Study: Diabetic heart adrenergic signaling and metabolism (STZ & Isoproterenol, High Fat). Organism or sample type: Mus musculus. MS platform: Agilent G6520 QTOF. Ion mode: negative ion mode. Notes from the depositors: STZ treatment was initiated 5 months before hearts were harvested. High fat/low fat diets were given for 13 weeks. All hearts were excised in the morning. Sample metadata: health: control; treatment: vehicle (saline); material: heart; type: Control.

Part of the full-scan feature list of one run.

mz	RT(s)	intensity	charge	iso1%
248.958	714	1.1e3	-	-
862.509	715	1.3e3	-	-
841.933	715	9.1e2	1	36
325.017	719	8.3e2	-	-
172.949	720	2.4e3	-	-
888.524	720	1.2e3	-	-
181.015	720	1.0e3	-	-
405.139	720	8.6e2	-	-
278.832	721	1.7e3	-	-
443.113	722	1.2e3	-	-
247.032	722	1.0e3	-	-
252.055	723	1.7e3	-	-
262.861	725	1.1e3	-	-
214.859	726	1.4e3	-	-
253.207	726	8.1e2	-	-
208.061	728	9.0e2	-	-
233.037	730	1.3e3	-	-
278.044	731	2.4e3	-	-
192.976	731	2.0e3	-	-
381.069	731	1.5e3	-	-
75.004	731	8.6e2	-	-
828.963	731	8.4e2	-	-
238.991	732	1.2e3	-	-
89.019	732	1.0e3	-	-
208.950	732	8.3e2	-	-
944.473	733	8.0e2	-	-
225.082	734	1.6e3	-	-
203.094	735	2.8e3	1	13
264.030	736	1.2e3	-	-
260.868	736	1.1e3	-	-
280.831	736	9.7e2	-	-
241.049	737	1.6e3	-	-
862.495	738	1.1e3	-	-
334.801	738	9.6e2	-	-
155.039	738	8.7e2	-	-
196.906	739	1.0e3	-	-
136.928	739	9.9e2	-	-
154.920	740	2.2e3	-	-
214.862	740	1.2e3	-	-
154.934	741	1.9e3	-	-
336.793	741	9.5e2	-	-
216.089	741	9.4e2	-	-
354.763	741	8.0e2	-	-
188.892	742	1.1e3	-	-
249.018	743	9.8e2	-	-
1009.984	743	8.3e2	-	-
378.090	743	1.4e3	-	-
246.039	743	1.1e3	-	-
405.142	744	1.1e3	-	-
205.071	744	8.1e2	-	-
108.895	745	4.0e3	-	-
247.030	746	1.2e3	-	-
188.894	746	9.3e2	-	-
368.739	747	1.1e3	-	-
836.412	747	8.9e2	-	-
187.991	748	8.5e2	-	-
201.054	748	8.2e2	-	-
324.002	749	1.4e3	-	-
959.446	749	1.2e3	-	-
260.871	749	1.1e3	-	-
888.524	749	9.7e2	-	-
181.019	750	4.0e3	-	-
308.031	750	1.2e3	-	-
203.965	750	1.1e3	-	-
233.972	750	1.1e3	-	-
203.046	750	9.8e2	-	-
94.975	750	9.0e2	-	-
345.075	750	9.0e2	-	-
204.903	751	3.7e3	-	-
359.978	751	1.8e3	-	-
312.781	752	1.2e3	-	-
176.974	753	9.9e2	-	-
310.783	754	1.7e3	-	-
307.055	754	1.2e3	-	-
888.508	754	1.1e3	-	-
276.841	755	2.6e3	-	-
219.019	755	1.4e3	-	-
180.942	755	1.2e3	-	-
230.901	755	1.0e3	-	-
862.471	756	1.3e3	-	-
325.018	756	8.3e2	-	-
342.811	757	1.4e3	-	-
212.864	758	1.2e3	-	-
165.031	758	1.1e3	-	-
529.270	758	8.0e2	-	-
138.934	759	4.2e3	-	-
225.088	759	3.9e3	-	-
116.958	759	2.1e3	-	-
165.033	759	1.4e3	-	-
248.963	759	1.0e3	-	-
416.744	760	1.1e3	-	-
441.116	763	3.5e3	1	36
230.832	763	1.6e3	-	-
260.867	763	1.2e3	-	-
370.738	763	1.1e3	-	-
221.016	763	8.6e2	-	-
961.444	763	8.5e2	-	-
173.095	764	1.0e3	-	-
176.037	764	9.1e2	-	-
249.017	764	8.0e2	-	-
304.766	765	1.0e3	-	-
792.533	765	9.1e2	-	-
156.982	766	3.1e3	-	-
131.076	766	8.6e2	-	-
434.713	766	8.5e2	-	-
280.225	767	1.4e3	-	-
114.973	768	1.4e3	-	-
470.237	768	9.9e2	-	-
112.890	768	9.4e2	-	-
308.086	769	2.6e3	-	-
352.769	769	1.6e3	-	-
210.905	769	9.1e2	-	-
278.835	770	2.1e3	-	-
180.941	770	9.0e2	-	-
386.715	772	8.2e2	-	-
222.875	773	1.6e3	-	-
487.263	773	1.3e3	-	-
336.799	774	9.4e2	-	-
959.455	774	9.3e2	1	62
434.720	774	8.4e2	-	-
230.835	775	1.6e3	-	-
350.772	775	1.5e3	-	-
366.746	775	1.3e3	-	-
280.833	775	1.0e3	-	-
191.059	775	8.5e2	-	-
312.780	776	2.0e3	-	-
374.758	776	1.7e3	-	-
290.076	776	1.5e3	-	-
230.902	776	1.1e3	-	-
292.815	777	2.6e3	-	-
337.063	777	1.8e3	-	-
60.989	778	1.9e3	-	-
156.905	778	1.5e3	-	-
214.863	778	9.4e2	-	-
358.785	780	2.1e3	-	-
222.876	780	1.4e3	-	-
374.763	780	1.4e3	-	-
192.947	780	1.2e3	-	-
414.751	780	9.9e2	-	-
405.143	780	9.8e2	-	-
174.052	780	8.4e2	-	-
238.850	781	2.6e3	-	-
432.718	781	1.1e3	-	-
864.539	781	1.1e3	-	-
294.808	782	3.8e3	-	-
260.867	782	1.3e3	-	-
180.943	782	1.1e3	-	-
529.269	782	8.3e2	-	-
132.932	783	2.7e3	-	-
489.258	783	9.9e2	-	-
195.041	784	2.9e3	-	-
370.739	784	9.4e2	-	-
368.741	785	1.8e3	-	-
959.944	785	1.3e3	-	-
304.763	785	8.6e2	-	-
862.486	786	1.1e3	-	-
302.767	786	8.6e2	-	-
835.504	787	1.9e3	-	-
310.782	788	2.3e3	-	-
188.895	788	1.5e3	-	-
196.912	788	1.2e3	-	-
282.240	789	1.1e3	-	-
872.464	789	8.6e2	-	-
288.793	789	8.3e2	-	-
248.962	790	1.2e3	-	-
241.083	791	9.0e2	-	-
517.258	791	8.0e2	-	-
296.806	792	2.0e3	-	-
114.919	792	1.5e3	-	-
374.758	794	1.4e3	-	-
260.101	794	1.0e3	-	-
461.254	794	8.3e2	-	-
325.079	796	1.2e3	-	-
117.012	796	1.1e3	-	-
433.276	796	9.4e2	-	-
432.717	797	9.6e2	-	-
362.036	797	8.4e2	-	-
249.017	797	8.1e2	-	-
116.028	798	1.1e3	-	-
196.910	799	1.0e3	-	-
503.254	799	9.2e2	-	-
818.543	800	9.7e2	-	-
487.260	801	1.2e3	-	-
370.738	801	1.0e3	-	-
256.224	804	1.2e3	-	-
442.115	804	1.2e3	-	-
134.925	805	9.2e2	-	-
110.892	806	3.8e3	-	-
862.487	806	1.1e3	-	-
304.766	806	8.3e2	-	-
212.864	807	1.2e3	-	-
238.850	808	2.3e3	-	-
312.783	809	1.3e3	-	-
414.747	809	8.2e2	-	-
312.780	813	1.3e3	-	-
230.899	813	9.6e2	-	-
864.544	813	8.4e2	-	-
214.861	814	9.1e2	-	-
193.027	814	8.9e2	-	-
247.030	815	1.2e3	-	-
